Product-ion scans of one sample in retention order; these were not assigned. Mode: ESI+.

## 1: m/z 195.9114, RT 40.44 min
51.9407: 25
51.9499: 21
67.9366: 93
72.9405: 20
83.9292: 5
85.9576: 11
89.9384: 11
113.9364: 19
132.9020: 100
140.9448: 48

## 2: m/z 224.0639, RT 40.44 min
55.9414: 6
67.9375: 11
68.9469: 3
73.0463: 5
75.0293: 10
83.9289: 2
84.9400: 2
84.9607: 18
96.9377: 24
97.9817: 5
119.0007: 15
119.9987: 10
134.0170: 3
136.0851: 3
137.9609: 25
137.9766: 7
141.9259: 1
141.9375: 11
162.9732: 2
165.9812: 5
176.9805: 3
182.9687: 7
189.9911: 3
190.0261: 3
191.0020: 21
191.9991: 100
208.0312: 93
210.0085: 4

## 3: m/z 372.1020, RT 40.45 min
73.0493: 59
74.0505: 17
101.0549: 3
133.0092: 2
133.0182: 6
147.0650: 10
149.0458: 2
178.9639: 15
179.0050: 9
179.9536: 9
208.0375: 10
223.9279: 13
223.9456: 8
248.9904: 23
249.9905: 13
250.9689: 55
251.9643: 77
251.9788: 16
266.0267: 14
266.0347: 8
266.9973: 70
267.9962: 100
269.9874: 15
281.0485: 17
282.0507: 47
340.0350: 9
356.0704: 65
356.0975: 10

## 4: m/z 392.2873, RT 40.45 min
57.0718: 4
93.0347: 8
122.0348: 11
140.9172: 1
149.0224: 100
150.0260: 56

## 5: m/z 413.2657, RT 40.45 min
256.8040: 10
301.1244: 16
301.1347: 5
413.2630: 100

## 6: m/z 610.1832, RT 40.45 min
73.0476: 9
147.0634: 17
207.0409: 1
221.0800: 24
248.9829: 5
250.9702: 12
266.9973: 51
268.9777: 1
281.0445: 9
281.0573: 20
326.9625: 9
341.0194: 5
355.0692: 100
355.0970: 2
371.1107: 15
384.9541: 18
400.9629: 7
400.9844: 5
400.9962: 9
415.0378: 3
610.1885: 65

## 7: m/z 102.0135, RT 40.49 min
55.9349: 9
55.9594: 7
56.9391: 2
56.9656: 9
58.0662: 100
60.9875: 83
72.0826: 20
74.0994: 5
78.9995: 11

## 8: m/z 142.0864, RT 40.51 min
55.0557: 1
55.9373: 48
55.9680: 4
56.9452: 100
67.9364: 2
68.9382: 2
71.9332: 8
72.9397: 15
74.9354: 1
97.9684: 10
100.9324: 10
128.9424: 1

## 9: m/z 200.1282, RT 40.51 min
55.9364: 60
56.9450: 10
70.9564: 5
71.9302: 45
72.9388: 100
83.0474: 7
84.0825: 15
89.9399: 24
96.9628: 18
97.9740: 5
100.9585: 4
110.0955: 8
112.9517: 2
113.9642: 4
116.9259: 6
117.9343: 8
126.0895: 8
128.9454: 10
128.9556: 26
154.0812: 8
154.1656: 5
156.0806: 7
158.9588: 19
200.1312: 18

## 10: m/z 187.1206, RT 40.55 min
55.9371: 100
56.9448: 58
59.9323: 7
60.9402: 5
67.9357: 4
71.9307: 13
72.9393: 97
73.9463: 5
74.9510: 2
84.9638: 4
89.9400: 9
96.9618: 6
97.9680: 26
98.9669: 6
99.0013: 2
100.9324: 53
100.9560: 13
101.9635: 6
102.9492: 3
116.9291: 6
117.9374: 9
118.9455: 3
128.9436: 12
128.9525: 11
141.9624: 9
143.0744: 3
144.9229: 4
145.9285: 10

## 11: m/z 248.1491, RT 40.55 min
56.9671: 27
71.9526: 16
84.9602: 80
91.0567: 17
92.8974: 19
98.0959: 10
98.9132: 20
98.9772: 14
100.9263: 8
116.9233: 6
124.0782: 7
127.8845: 82
128.8959: 17
131.9266: 7
143.8776: 17
144.9138: 69
147.8979: 10
160.9114: 7
160.9549: 11
165.9132: 23
173.8617: 8
188.9034: 100
188.9848: 14
188.9993: 8
201.8834: 45
206.9101: 16
206.9232: 11
230.1423: 42

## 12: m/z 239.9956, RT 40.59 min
52.0273: 17
55.9384: 32
56.9437: 64
56.9673: 41
69.0710: 20
70.0691: 20
70.9419: 15
72.9405: 51
82.9592: 74
84.9598: 100
88.9528: 34
89.0626: 34
95.9747: 27
107.0554: 19
110.9777: 19
124.9927: 54
132.9010: 21
132.9181: 28
139.9557: 43
152.9530: 22
152.9747: 30
155.0159: 53
157.8891: 23
170.9175: 24
170.9729: 24
193.8566: 67
198.9604: 47
207.0318: 43

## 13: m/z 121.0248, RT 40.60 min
50.0193: 10
51.0246: 46
53.0461: 5
53.9403: 46
55.9368: 5
56.9445: 3
56.9660: 19
60.9874: 11
69.9322: 6
70.9399: 13
72.9366: 6
72.9427: 3
74.9322: 3
77.0416: 34
79.0536: 25
79.9432: 100
91.0522: 20
107.9465: 4

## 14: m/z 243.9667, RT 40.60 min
55.0615: 9
55.9379: 100
56.9444: 17
69.0715: 10
70.9570: 10
71.9289: 6
72.9400: 41
81.0336: 10
84.9563: 11
84.9629: 11
100.9245: 27
105.0642: 12
111.0699: 12
115.9571: 8
126.9484: 19
134.9089: 22
134.9154: 18
142.9322: 18
151.8709: 5
152.8693: 19
156.0869: 19
156.8972: 29
167.9492: 62
168.9563: 40
169.8849: 25
179.0744: 10
180.0854: 21
197.8703: 21

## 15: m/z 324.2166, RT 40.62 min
56.9482: 4
57.0693: 10
76.9292: 8
82.9908: 15
84.9619: 15
149.0217: 100
172.8633: 35
174.9008: 16
201.0328: 8
201.0468: 32
201.8791: 4
246.8232: 9
252.1306: 9
252.8471: 5
279.0982: 82

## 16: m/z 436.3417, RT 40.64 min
71.0877: 3
121.0255: 1
149.0238: 100
167.0345: 14
257.8306: 2
391.2862: 16
436.3435: 2

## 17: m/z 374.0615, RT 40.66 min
73.0478: 23
74.0520: 9
98.9805: 13
115.0406: 7
172.8625: 8
174.9907: 12
181.9633: 7
192.9921: 11
209.0276: 7
210.0287: 9
224.9341: 9
250.9848: 7
251.9768: 14
251.9929: 11
252.9697: 18
253.9698: 41
267.0066: 13
267.9884: 13
268.0026: 21
268.9957: 31
269.9954: 100
283.0412: 9
284.0502: 13
314.9238: 13
328.9966: 7
357.0600: 16
358.0617: 34
358.0774: 21

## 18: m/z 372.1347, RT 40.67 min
73.0482: 27
74.0504: 11
98.9850: 4
129.0567: 5
134.0145: 3
147.0684: 3
174.9931: 3
178.9538: 3
179.9593: 3
191.9951: 4
201.8609: 4
207.0274: 8
207.9986: 6
208.0314: 10
222.9288: 5
223.9398: 4
248.9885: 9
249.9868: 17
250.9668: 24
251.9676: 51
266.0192: 17
267.0014: 37
267.9999: 100
281.0508: 7
282.0502: 24
286.0139: 11
355.1031: 4
356.0688: 56

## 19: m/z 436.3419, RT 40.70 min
57.0793: 11
113.1326: 4
149.0220: 100
167.0338: 16
182.8875: 8
279.1543: 3
436.3434: 17

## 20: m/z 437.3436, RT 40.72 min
149.0242: 100
150.0263: 89
156.8919: 14
158.9927: 3
167.0308: 21
201.8709: 4
303.8180: 19
355.2455: 15

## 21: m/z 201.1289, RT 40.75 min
55.9370: 49
56.9447: 100
56.9696: 9
70.9575: 10
71.9282: 2
72.9392: 23
73.9447: 2
74.9535: 3
77.0386: 2
84.9598: 5
86.0951: 3
88.9284: 2
91.0595: 2
96.9396: 8
97.9687: 80
100.9303: 15
100.9683: 16
102.9493: 3
112.9530: 11
113.9618: 9
115.9776: 3
118.9379: 6
126.0927: 4
128.9476: 3
128.9546: 4
130.0627: 3
141.9589: 43
144.9602: 14

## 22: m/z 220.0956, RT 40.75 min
55.9373: 21
56.9440: 23
56.9676: 59
65.0399: 4
71.9529: 17
72.9384: 40
80.0530: 9
84.9625: 72
89.0013: 19
100.9302: 39
111.8872: 11
117.0608: 16
117.9281: 16
118.9456: 22
119.0811: 11
122.0688: 22
127.8850: 100
128.8929: 23
128.9529: 6
144.8851: 6
144.9519: 18
145.1035: 24
160.9017: 13
160.9187: 19
165.0690: 26
174.1355: 20

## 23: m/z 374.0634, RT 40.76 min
73.0504: 19
74.0499: 15
84.9632: 6
98.9833: 34
115.0418: 30
134.9507: 2
165.0672: 10
203.8621: 6
224.9432: 4
251.9962: 6
252.9597: 14
252.9679: 16
253.9576: 14
253.9671: 17
253.9839: 10
267.9985: 39
268.9928: 54
269.0074: 8
269.9957: 66
270.0131: 15
270.8792: 10
283.0623: 7
284.0390: 17
284.0533: 7
285.9116: 13
357.0691: 8
358.0630: 100
358.0905: 11

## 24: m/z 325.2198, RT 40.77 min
84.9589: 30
118.9187: 4
144.8639: 10
144.9641: 10
149.0257: 100
150.0287: 38
162.8374: 55
200.9698: 6
230.9932: 12
242.7976: 29
279.0474: 62
279.0992: 27
280.0963: 21
281.0383: 14
325.2216: 22

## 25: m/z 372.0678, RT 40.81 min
73.0482: 22
74.0512: 6
129.0594: 6
133.0152: 6
147.0598: 4
148.0610: 3
178.9638: 8
179.9683: 4
193.9787: 3
204.0010: 3
207.0216: 5
207.9974: 7
223.9376: 13
249.9894: 13
250.9663: 27
251.9632: 17
251.9778: 12
265.0212: 9
266.0198: 6
266.9991: 39
268.0001: 100
269.9750: 4
281.9402: 3
282.0469: 7
282.0566: 11
327.0851: 4
356.0525: 10
356.0699: 60

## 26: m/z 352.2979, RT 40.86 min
56.9655: 22
64.9795: 8
74.0964: 51
82.9925: 36
84.9595: 18
162.8956: 100
182.9962: 40
282.1532: 16
282.1632: 90
311.0556: 35

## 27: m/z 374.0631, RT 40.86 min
73.0479: 28
74.0508: 10
75.0455: 10
80.9767: 2
87.0470: 3
98.9851: 20
115.0389: 12
128.8967: 2
134.0063: 6
210.0386: 7
240.9056: 5
249.9891: 8
251.9719: 34
252.9700: 33
253.9569: 12
253.9734: 23
255.8571: 5
268.0010: 33
268.0189: 4
268.9973: 28
269.9958: 59
271.9901: 8
283.0397: 13
356.0692: 13
358.0699: 100

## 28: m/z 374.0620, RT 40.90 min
57.0750: 5
73.0489: 21
74.0496: 15
75.0461: 11
98.9864: 22
115.0381: 13
149.0599: 7
172.8641: 10
174.9895: 16
207.8315: 7
224.9289: 9
225.9380: 16
249.9832: 10
250.9692: 6
251.9570: 9
251.9870: 15
252.9672: 35
253.9631: 32
267.0014: 10
267.9971: 50
268.9948: 41
269.9988: 100
282.0567: 10
283.0441: 9
284.0509: 12
288.0188: 9
309.9158: 7
358.0626: 72

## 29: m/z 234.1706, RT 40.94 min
55.0556: 14
55.9358: 20
58.0666: 4
71.9336: 4
71.9543: 7
79.0541: 7
83.0509: 19
84.0850: 5
84.9606: 100
87.0009: 5
89.9411: 5
100.9281: 24
101.0612: 16
111.0389: 4
127.8605: 18
133.9361: 9
141.9873: 6
144.9310: 3
145.0822: 10
148.9106: 6
155.0715: 49
160.0757: 25
173.0839: 28
176.9308: 4
192.9361: 53
216.1214: 35
216.1677: 23
217.1074: 19

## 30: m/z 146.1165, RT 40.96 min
55.0599: 3
55.9366: 100
56.0508: 5
56.0550: 7
56.9450: 52
56.9695: 10
57.9345: 23
58.0707: 4
59.9327: 20
60.9418: 17
60.9896: 11
62.9813: 3
62.9863: 7
67.9344: 6
71.9296: 26
72.0498: 3
72.9392: 88
74.9541: 5
84.9622: 5
86.0608: 10
89.0493: 7
100.9324: 21
104.9934: 5
119.0665: 6

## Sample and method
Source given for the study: vinegar
Mass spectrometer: Agilent 5977B,  TripleTOF5600
Material: commercial vinegar
Title: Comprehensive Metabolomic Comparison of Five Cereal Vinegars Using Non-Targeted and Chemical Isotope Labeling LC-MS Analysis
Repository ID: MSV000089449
